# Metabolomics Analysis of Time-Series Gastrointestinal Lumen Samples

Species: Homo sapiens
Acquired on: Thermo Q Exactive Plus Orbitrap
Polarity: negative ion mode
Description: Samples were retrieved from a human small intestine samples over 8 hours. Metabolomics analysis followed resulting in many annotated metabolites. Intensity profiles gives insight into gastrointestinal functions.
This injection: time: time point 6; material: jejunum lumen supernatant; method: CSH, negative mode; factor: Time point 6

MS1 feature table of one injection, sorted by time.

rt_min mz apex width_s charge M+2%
5.41 433.334 3.1e5 6 - -
5.41 230.048 1.7e5 4 - -
5.41 226.090 1.5e5 2 - -
5.41 370.243 1.5e5 5 - -
5.41 212.036 9.5e4 2 - -
5.42 284.267 1.5e5 3 - -
5.42 121.028 1.1e5 5 - -
5.42 577.412 1.1e5 2 - -
5.42 254.960 1.9e5 21 - -
5.42 209.003 1.3e5 3 - -
5.42 256.082 1.1e5 5 - -
5.42 196.024 9.9e4 4 - -
5.42 115.919 9.7e4 2 - -
5.43 212.051 2.8e5 3 - -
5.43 213.022 1.6e5 2 - -
5.44 211.226 2.1e5 2 - -
5.44 212.102 1.2e5 2 - -
5.44 227.201 1.2e5 9 - -
5.44 284.990 1.1e5 5 - -
5.45 262.926 6.2e4 2 - -
5.45 118.028 1.5e5 6 - -
5.45 316.983 1.0e5 4 - -
5.46 374.893 1.0e5 16 - -
5.46 236.970 9.4e4 4 - -
5.46 414.886 1.2e5 7 - -
5.47 213.018 1.4e5 2 - -
5.48 418.911 1.3e5 2 - -
5.48 240.944 1.1e5 9 - -
5.49 1173.756 2.0e5 2 1 -
5.49 300.911 1.2e5 2 - -
5.50 336.909 1.2e5 2 - -
5.50 215.081 1.1e5 5 - -
5.50 366.992 6.3e4 14 - -
5.50 792.574 1.3e5 3 - -
5.51 135.034 2.8e5 13 - -
5.51 256.235 1.5e5 4 - -
5.51 336.963 1.3e5 5 - -
5.52 536.394 4.5e5 4 1 -
5.52 118.349 5.4e5 4 - -
5.52 381.372 3.6e5 4 1 -
5.52 516.404 2.7e5 3 1 -
5.52 118.600 1.9e5 4 - -
5.52 304.213 1.5e5 2 - -
5.52 1212.753 1.4e5 2 - -
5.52 118.603 9.1e4 4 - -
5.52 127.344 8.4e4 4 - -
5.52 330.999 7.3e4 24 - -
5.52 127.346 6.2e4 2 - -
5.53 1175.773 5.0e5 4 1 36
5.53 947.805 5.0e5 3 1 12
5.53 118.352 2.7e5 4 - -
5.54 391.272 9.8e4 78 - -
5.54 391.302 8.5e4 5 - -
5.55 212.096 3.1e5 5 - -
5.55 213.135 1.7e5 10 - -
5.56 171.138 1.6e5 4 - -
5.57 156.942 2.0e5 14 - -
5.57 220.019 1.8e5 6 - -
5.57 393.294 1.8e5 3 - -
5.58 139.005 5.1e5 5 - -
5.58 368.246 4.2e5 9 - -
5.58 804.574 2.5e5 3 1 -
5.58 439.282 1.8e5 7 - -
5.58 900.592 1.7e5 3 - -
5.58 508.348 1.6e5 3 - -
5.58 394.261 1.4e5 4 - -
5.58 409.243 1.1e5 5 - -
5.58 215.080 6.7e4 3 - -
5.59 212.926 2.8e5 8 - -
5.59 211.226 2.3e5 8 - -
5.59 311.168 2.2e5 5 - -
5.59 447.217 1.9e5 2 - -
5.59 445.352 9.9e4 3 - -
5.59 469.264 2.1e5 7 - -
5.59 155.945 1.9e5 7 - -
5.60 213.019 1.5e5 2 - -
5.61 892.616 1.0e5 2 - -
5.61 336.909 1.3e5 1 - -
5.61 276.942 1.0e5 6 - -
5.62 288.908 2.5e5 26 - -
5.63 445.220 2.8e5 19 - -
5.63 135.034 2.4e5 3 - -
5.63 310.901 2.3e5 20 - -
5.63 322.893 1.0e5 2 - -
5.64 213.089 1.9e5 3 - -
5.64 156.996 1.0e5 2 - -
5.64 212.096 2.4e5 4 - -
5.64 137.026 1.4e5 5 - -
5.66 254.960 2.0e5 6 - -
5.66 596.524 2.9e5 4 - -
5.66 215.081 1.2e5 3 - -
5.67 135.034 2.8e5 17 - -
5.68 213.135 1.6e5 13 - -
5.68 599.499 1.4e5 4 - -
5.68 213.022 1.3e5 2 - -
5.68 597.528 1.2e5 3 - -
5.68 777.564 1.2e5 3 - -
5.68 582.509 9.8e4 3 - -
5.70 212.052 2.6e5 15 - -
5.70 211.226 2.0e5 3 - -
5.71 236.970 6.2e4 11 - -
5.71 212.100 2.5e5 7 - -
5.71 374.893 9.1e4 20 - -
5.72 292.945 9.6e4 3 - -
5.73 844.605 1.8e5 3 1 -
5.73 393.283 1.7e5 4 - -
5.73 414.886 1.3e5 7 - -
5.73 483.326 1.3e5 2 - -
5.73 358.945 1.2e5 1 - -
5.73 334.105 1.1e5 7 - -
5.75 215.081 8.0e4 4 - -
5.76 284.989 1.1e5 6 - -
5.78 370.867 9.4e4 11 - -
5.79 268.900 1.1e5 6 - -
5.79 211.226 2.5e5 3 - -
5.79 325.183 1.7e5 2 - -
5.79 116.927 1.3e5 2 - -
5.80 146.023 1.0e5 6 - -
5.80 236.970 7.5e4 4 - -
5.81 233.923 1.6e5 5 - -
5.81 137.026 1.3e5 2 - -
5.81 157.085 6.3e4 5 - -
5.81 566.340 1.2e5 2 - -
5.82 626.335 1.3e5 3 - -
5.84 601.314 4.8e5 4 1 -
5.84 600.319 4.4e5 4 - -
5.84 565.339 2.6e5 3 - -
5.84 418.912 1.4e5 7 - -
5.84 146.964 1.1e5 4 - -
5.84 220.019 1.7e5 2 - -
5.86 150.054 1.0e5 3 - -
5.86 114.935 8.5e4 18 - -
5.86 211.226 2.4e5 4 - -
5.87 215.081 6.8e4 4 - -
5.88 300.911 9.8e4 7 - -
5.89 212.013 6.3e5 2 - -
5.89 218.005 1.4e5 7 - -
5.89 387.025 1.2e5 3 - -
5.90 395.388 3.8e5 4 1 -
5.90 297.997 1.9e5 3 - -
5.90 906.632 1.8e5 4 - -
5.90 212.096 2.3e5 10 - -
5.90 292.890 2.0e5 21 - -
5.90 213.020 1.5e5 18 - -
5.90 574.496 1.3e5 3 - -
5.90 142.040 1.0e5 3 - -
5.91 212.047 1.5e5 11 - -
5.91 236.970 1.2e5 4 - -
5.91 264.016 9.2e4 5 - -
5.92 571.496 2.1e5 4 1 -
5.92 232.978 1.7e5 6 - -
5.92 330.999 1.1e5 2 - -
5.92 159.977 6.3e4 9 - -
5.92 196.024 1.1e5 4 - -
5.93 595.540 1.1e5 4 - -
5.93 156.979 1.0e5 5 - -
5.93 212.103 1.4e5 3 - -
5.94 240.945 1.0e5 5 - -
5.94 211.066 9.6e4 11 - -
5.94 242.984 1.1e5 5 - -
5.95 426.932 1.5e5 5 - -
5.96 116.971 1.9e5 9 - -
5.96 292.945 1.1e5 2 - -
5.96 366.992 6.2e4 24 - -
5.99 404.895 1.5e5 2 - -
6.00 449.311 4.3e5 6 1 -
6.00 393.295 2.0e5 5 - -
6.00 316.103 1.7e5 3 - -
6.00 379.267 7.1e4 4 - -
6.00 336.963 6.9e4 10 - -
6.00 156.996 6.6e4 6 - -
6.01 710.501 3.3e5 4 1 -
6.01 593.524 2.8e5 3 - -
6.01 577.413 1.8e5 3 - -
6.01 508.348 1.4e5 4 - -
6.01 115.919 1.3e5 2 - -
6.01 383.174 1.3e5 4 - -
6.01 135.034 2.8e5 7 - -
6.01 419.318 2.3e5 6 1 -
6.01 298.129 2.3e5 5 - -
6.01 152.635 1.9e5 4 - -
6.01 256.082 1.1e5 6 - -
6.02 378.275 4.0e5 6 - -
6.02 146.624 1.7e5 4 - -
6.02 634.551 1.4e5 2 - -
6.02 152.639 8.3e4 3 - -
6.02 445.352 8.0e4 6 - -
6.02 269.087 6.8e4 7 - -
6.03 256.235 1.7e5 3 - -
6.03 299.005 1.6e5 2 - -
6.03 226.090 1.2e5 5 - -
6.03 465.466 2.1e5 5 - -
6.03 213.089 1.8e5 2 - -
6.03 284.267 1.4e5 5 - -
6.03 624.519 1.4e5 3 - -
6.03 121.028 1.4e5 3 - -
6.03 594.528 1.3e5 3 - -
6.03 587.471 7.8e4 4 - -
6.04 148.112 1.6e5 5 - -
6.05 482.332 1.4e5 6 - -
